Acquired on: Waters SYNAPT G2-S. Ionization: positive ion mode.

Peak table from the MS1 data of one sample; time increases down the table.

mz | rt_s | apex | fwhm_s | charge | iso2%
215.8835 | 867 | 1.2e2 | 18 | - | -
463.7150 | 869 | 1.8e2 | 25 | - | -
173.0780 | 869 | 1.4e2 | 11 | - | -
240.8856 | 871 | 3.3e2 | 9 | - | -
214.8897 | 871 | 2.4e2 | 22 | - | -
459.7372 | 871 | 2.0e2 | 21 | - | -
277.8847 | 871 | 7.2e1 | 12 | - | -
309.8384 | 872 | 3.2e2 | 20 | - | -
192.9310 | 872 | 2.2e2 | 19 | - | -
202.8903 | 872 | 1.2e2 | 9 | - | -
291.8554 | 873 | 2.3e2 | 15 | - | -
196.4098 | 873 | 2.2e2 | 14 | - | -
242.8781 | 873 | 1.5e2 | 8 | - | -
185.9238 | 873 | 1.4e2 | 15 | - | -
412.7664 | 873 | 1.2e2 | 8 | - | -
280.0965 | 874 | 4.2e2 | 7 | - | -
113.9549 | 874 | 3.0e2 | 21 | - | -
245.8523 | 874 | 1.4e2 | 17 | - | -
181.9844 | 874 | 1.1e2 | 15 | - | -
196.9117 | 877 | 2.8e2 | 21 | - | -
273.8904 | 877 | 2.3e2 | 16 | - | -
114.9649 | 877 | 2.1e2 | 13 | - | -
209.9402 | 877 | 1.9e2 | 21 | - | -
237.8699 | 877 | 1.6e2 | 26 | - | -
323.8305 | 877 | 1.6e2 | 8 | - | -
115.9393 | 877 | 1.6e2 | 12 | - | -
358.8109 | 877 | 1.5e2 | 11 | - | -
305.8685 | 877 | 9.8e1 | 11 | - | -
197.9003 | 878 | 2.1e2 | 17 | - | -
259.8876 | 878 | 1.7e2 | 10 | - | -
236.8435 | 878 | 1.3e2 | 15 | - | -
338.8404 | 878 | 1.3e2 | 7 | - | -
336.8584 | 878 | 1.1e2 | 10 | - | -
301.0715 | 879 | 2.4e2 | 3 | - | -
256.8900 | 879 | 1.8e2 | 8 | - | -
215.8881 | 879 | 1.7e2 | 8 | - | -
126.9690 | 879 | 1.7e2 | 10 | - | -
202.8960 | 879 | 1.5e2 | 10 | - | -
149.0239 | 879 | 1.1e2 | 6 | - | -
206.9474 | 879 | 6.9e1 | 8 | - | -
382.8370 | 880 | 3.9e2 | 9 | - | -
194.1153 | 880 | 2.0e2 | 16 | - | -
288.8622 | 880 | 1.2e2 | 11 | - | -
440.7540 | 880 | 7.7e1 | 9 | - | -
331.8224 | 881 | 1.7e2 | 8 | - | -
245.8937 | 881 | 1.5e2 | 16 | - | -
210.9322 | 882 | 2.5e2 | 9 | - | -
231.8900 | 882 | 1.2e2 | 8 | - | -
229.8754 | 882 | 9.0e1 | 6 | - | -
281.8404 | 883 | 4.3e2 | 17 | - | -
219.9267 | 883 | 1.4e2 | 13 | - | -
178.9087 | 883 | 8.0e1 | 6 | - | -
185.8848 | 884 | 2.4e2 | 8 | - | -
242.8890 | 884 | 1.6e2 | 11 | - | -
225.9104 | 884 | 1.2e2 | 9 | - | -
191.9317 | 884 | 5.6e2 | 11 | - | -
240.8855 | 884 | 1.9e2 | 9 | - | -
453.7827 | 884 | 1.2e2 | 7 | - | -
414.2649 | 884 | 1.1e2 | 11 | - | -
184.8846 | 885 | 4.7e2 | 9 | - | -
201.9543 | 885 | 3.0e2 | 14 | - | -
192.9392 | 885 | 1.4e2 | 10 | - | -
213.9206 | 885 | 1.4e2 | 7 | - | -
202.8912 | 885 | 1.2e2 | 8 | - | -
177.1240 | 885 | 1.0e2 | 8 | - | -
116.9751 | 886 | 1.9e2 | 5 | - | -
260.8604 | 886 | 1.7e2 | 5 | - | -
218.8624 | 886 | 1.6e2 | 4 | - | -
98.9712 | 886 | 1.6e2 | 10 | - | -
277.8696 | 886 | 1.5e2 | 6 | - | -
193.9280 | 887 | 3.6e2 | 32 | - | -
385.8225 | 887 | 1.5e2 | 12 | - | -
175.9183 | 887 | 1.0e2 | 8 | - | -
101.9389 | 888 | 1.3e2 | 5 | - | -
236.8610 | 888 | 1.1e2 | 11 | - | -
196.9088 | 889 | 3.2e2 | 9 | - | -
192.9300 | 889 | 2.1e2 | 6 | - | -
117.9583 | 889 | 1.7e2 | 7 | - | -
460.8144 | 889 | 1.7e2 | 6 | - | -
370.8317 | 889 | 1.4e2 | 4 | - | -
211.8919 | 889 | 1.4e2 | 11 | - | -
153.9098 | 889 | 1.2e2 | 6 | - | -
179.0617 | 890 | 1.3e2 | 4 | - | -
359.8159 | 890 | 1.2e2 | 7 | - | -
227.8839 | 890 | 1.4e2 | 7 | - | -
121.9706 | 890 | 1.3e2 | 7 | - | -
301.8114 | 890 | 1.1e2 | 9 | - | -
179.9145 | 890 | 8.2e1 | 6 | - | -
382.8335 | 891 | 3.3e2 | 9 | - | -
301.0752 | 891 | 1.5e2 | 14 | - | -
214.8899 | 891 | 1.1e2 | 8 | - | -
215.8863 | 891 | 9.8e1 | 6 | - | -
229.8592 | 893 | 9.1e1 | 15 | - | -
196.9116 | 894 | 2.8e2 | 12 | - | -
